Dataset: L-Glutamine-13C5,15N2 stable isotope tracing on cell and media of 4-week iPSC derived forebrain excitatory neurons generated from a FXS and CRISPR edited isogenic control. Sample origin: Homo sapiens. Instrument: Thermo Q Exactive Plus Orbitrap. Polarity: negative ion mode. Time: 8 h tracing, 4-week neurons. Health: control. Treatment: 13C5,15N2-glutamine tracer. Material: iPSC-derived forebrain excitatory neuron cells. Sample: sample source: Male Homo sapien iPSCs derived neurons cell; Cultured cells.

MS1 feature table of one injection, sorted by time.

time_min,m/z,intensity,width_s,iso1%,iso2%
4.24,223.073,1.3e5,10,-,-
4.24,212.057,1.2e5,25,-,-
4.24,201.089,1.2e5,20,-,-
4.24,172.070,1.2e5,23,-,-
4.24,232.084,1.1e5,10,-,-
4.24,187.073,1.1e5,14,-,-
4.24,219.088,1.0e5,17,-,-
4.24,170.046,1.0e5,23,-,-
4.24,269.116,9.7e4,11,-,-
4.24,149.071,8.7e4,20,-,-
4.24,181.051,8.5e4,9,-,-
4.24,227.105,8.4e4,12,-,-
4.24,122.054,8.3e4,12,-,-
4.24,238.085,8.3e4,10,-,-
4.24,246.100,8.3e4,10,-,-
4.24,197.057,8.0e4,7,-,-
4.24,249.089,7.7e4,12,-,-
4.24,155.045,7.7e4,32,-,-
4.24,107.060,6.9e4,12,-,-
4.24,186.067,6.5e4,14,-,-
4.24,253.121,6.5e4,16,-,-
4.24,270.111,6.2e4,9,-,-
4.24,217.084,6.2e4,7,-,-
4.24,278.116,6.2e4,15,-,-
4.24,271.095,6.2e4,12,-,-
4.24,245.079,6.1e4,4,-,-
4.24,189.089,6.0e4,17,-,-
4.24,195.067,5.8e4,23,-,-
4.24,234.100,5.8e4,12,-,-
4.24,135.038,5.7e4,27,-,-
4.27,145.013,1.9e5,12,-,-
4.27,99.008,8.1e4,16,-,-
4.29,114.019,4.4e5,147,-,-
4.29,110.975,2.8e5,13,-,-
4.29,117.019,1.9e5,4,-,-
4.29,76.003,1.7e5,17,-,-
4.29,149.054,1.2e5,27,-,-
4.29,220.048,1.0e5,22,-,-
4.29,218.563,1.0e5,19,-,-
4.29,99.055,8.7e4,26,-,-
4.29,187.081,8.4e4,27,-,-
4.29,423.021,8.1e4,12,-,-
4.29,267.100,7.7e4,15,-,-
4.29,220.083,7.6e4,13,-,-
4.29,72.992,6.9e4,7,-,-
4.29,231.100,5.9e4,12,-,-
4.30,325.092,8.5e4,18,-,-
4.32,521.100,8.5e4,14,19,-
4.32,243.006,8.5e4,16,-,-
4.32,126.904,6.1e4,10,-,-
4.32,480.201,7.2e4,23,-,-
4.34,160.007,1.5e5,13,-,-
4.34,103.998,7.9e4,89,-,-
4.34,221.040,6.6e4,13,-,-
4.36,576.188,4.4e5,15,25,-
4.36,479.198,3.1e5,22,-,-
4.36,468.166,2.6e5,11,20,-
4.36,110.957,2.3e5,10,-,-
4.36,553.173,2.3e5,13,23,6
4.36,164.035,2.1e5,13,-,-
4.36,303.110,2.1e5,22,25,-
4.36,281.099,2.0e5,15,-,-
4.36,439.138,1.5e5,20,-,-
4.36,240.085,1.3e5,13,-,-
4.36,400.055,1.3e5,20,-,-
4.36,688.197,1.0e5,14,38,12
4.36,139.006,9.3e4,17,-,-
4.36,227.107,7.7e4,17,-,-
4.36,116.016,6.9e4,10,-,-
4.36,158.060,6.4e4,11,-,-
4.36,118.050,6.3e4,7,-,-
4.37,322.078,3.1e5,19,11,-
4.39,445.200,1.0e5,14,-,-
4.39,545.236,9.0e4,17,36,-
4.39,106.980,7.0e4,9,-,-
4.39,151.039,5.9e4,10,-,-
4.39,251.060,6.8e4,13,-,-
4.41,146.081,2.5e5,19,-,-
4.41,360.157,1.7e5,23,13,-
4.41,119.035,6.2e4,6,-,-
4.41,138.019,6.0e4,19,-,-
4.41,254.080,6.0e4,19,-,-
4.42,601.166,4.0e5,19,-,-
4.42,630.243,7.4e4,17,28,-
4.44,321.081,9.3e4,17,-,-
4.44,553.222,8.9e4,15,21,-
4.46,117.020,2.0e5,10,-,-
4.46,288.109,2.0e5,16,16,26
4.46,115.029,1.4e5,14,-,-
4.46,602.169,1.2e5,20,-,-
4.46,197.083,1.1e5,16,-,-
4.46,187.073,1.1e5,9,-,-
4.46,149.071,7.8e4,9,-,-
4.46,281.116,7.2e4,4,-,-
4.46,110.071,7.0e4,10,-,-
4.46,268.096,6.7e4,7,-,-
4.46,229.073,6.3e4,7,-,-
4.46,227.093,6.1e4,10,-,-
4.46,259.095,6.0e4,4,-,-
4.46,623.147,5.8e4,21,-,-
4.46,296.127,5.7e4,4,-,-
4.46,571.217,1.2e5,17,-,-
4.46,655.221,1.1e5,19,40,-
4.46,248.093,8.4e4,17,-,-
4.48,82.953,3.2e5,11,-,-
4.48,661.244,2.5e5,15,33,10
4.48,243.081,1.8e5,16,-,-
4.48,328.130,1.3e5,26,-,-
4.48,181.017,1.1e5,14,-,-
4.48,162.019,9.8e4,14,-,-
4.48,334.111,8.1e4,16,18,-
4.48,117.055,7.7e4,17,-,-
4.48,215.057,6.4e4,9,-,-
4.48,410.087,5.6e4,7,-,-
4.49,653.257,1.3e5,15,41,-
4.49,578.200,1.1e5,15,-,-
4.51,117.020,1.8e5,4,-,-
4.51,421.192,1.5e5,20,27,-
4.51,84.950,1.2e5,10,-,-
4.51,125.071,1.0e5,26,-,-
4.51,123.030,1.0e5,10,-,-
4.51,94.040,1.0e5,26,-,-
4.51,180.041,9.7e4,14,-,-
4.51,119.043,8.9e4,16,-,-
4.51,97.003,8.9e4,7,-,-
4.51,244.084,8.6e4,26,-,-
4.51,187.081,8.4e4,19,-,-
4.51,152.082,7.6e4,16,-,-
4.51,107.060,7.5e4,7,-,-
4.51,190.062,7.3e4,16,-,-
4.51,84.019,7.3e4,9,-,-
4.51,164.115,7.2e4,11,-,-
4.51,109.003,6.8e4,6,-,-
4.51,238.085,6.3e4,7,-,-
4.51,136.039,6.2e4,11,-,-
4.51,199.098,5.9e4,7,-,-
4.51,256.084,5.7e4,7,-,-
4.51,675.239,7.1e4,19,37,-
4.51,660.248,5.8e4,13,-,-
4.53,570.214,3.6e5,18,-,-
4.53,137.071,2.9e5,29,-,-
4.53,278.104,1.5e5,19,14,-
4.53,266.104,1.4e5,18,9,-
4.53,79.029,1.2e5,23,-,-
4.53,700.217,8.9e4,11,-,-
4.53,126.019,7.9e4,7,-,-
4.53,435.064,7.6e4,11,-,-
4.53,153.066,7.3e4,13,-,-
4.53,151.070,7.0e4,9,-,-
4.53,122.054,5.9e4,6,-,-
4.54,258.075,2.0e5,22,10,-
4.54,508.076,6.5e4,27,29,-
4.55,679.238,2.6e5,23,-,-
4.58,725.195,9.0e4,9,-,-
4.58,136.014,8.7e4,11,-,-
4.60,117.033,3.6e5,26,-,-
4.60,235.072,2.2e5,20,-,-
4.60,705.214,1.9e5,19,-,-
4.60,542.147,1.8e5,17,-,-
4.60,307.098,1.5e5,16,-,-
4.60,144.102,1.4e5,19,-,-
4.60,144.066,9.8e4,46,-,-
4.60,233.093,7.2e4,23,-,-
4.60,99.008,6.6e4,7,-,-
4.60,158.126,6.0e4,9,-,-
4.63,373.084,2.4e5,19,23,-
4.63,543.150,5.7e4,19,-,-
4.65,190.036,2.6e5,20,-,-
4.65,181.050,1.1e5,14,-,-
4.65,235.083,6.9e4,21,-,-
4.67,486.172,1.8e5,22,-,-
4.67,185.111,1.1e5,140,-,-
4.67,78.136,7.0e4,13,-,-
4.67,76.778,6.5e4,19,-,-
4.68,666.233,5.8e4,9,46,-
4.70,117.020,2.7e5,4,-,-
4.70,94.003,2.6e5,7,-,-
4.70,180.066,2.6e5,13,-,-
4.70,146.054,2.3e5,55,-,-
4.70,179.057,1.9e5,17,-,-
4.70,230.105,1.9e5,4,-,-
4.70,180.077,1.5e5,17,-,-
4.70,218.068,1.4e5,16,-,-
4.70,223.074,1.3e5,4,-,-
4.70,323.107,1.2e5,11,-,-
4.70,207.081,1.2e5,10,-,-
4.70,97.003,1.2e5,9,-,-
4.70,100.003,1.2e5,43,-,-
4.70,132.039,1.1e5,16,-,-
4.70,123.030,1.1e5,6,-,-
4.70,107.060,1.0e5,7,-,-
4.70,217.073,1.0e5,6,-,-
4.70,253.085,1.0e5,4,-,-
4.70,174.055,9.9e4,13,-,-
4.70,155.045,8.9e4,11,-,-
4.70,220.084,8.8e4,4,-,-
4.70,219.088,8.7e4,6,-,-
4.70,190.050,8.2e4,16,-,-
4.70,525.068,7.8e4,15,-,-
4.70,160.070,7.3e4,6,-,-
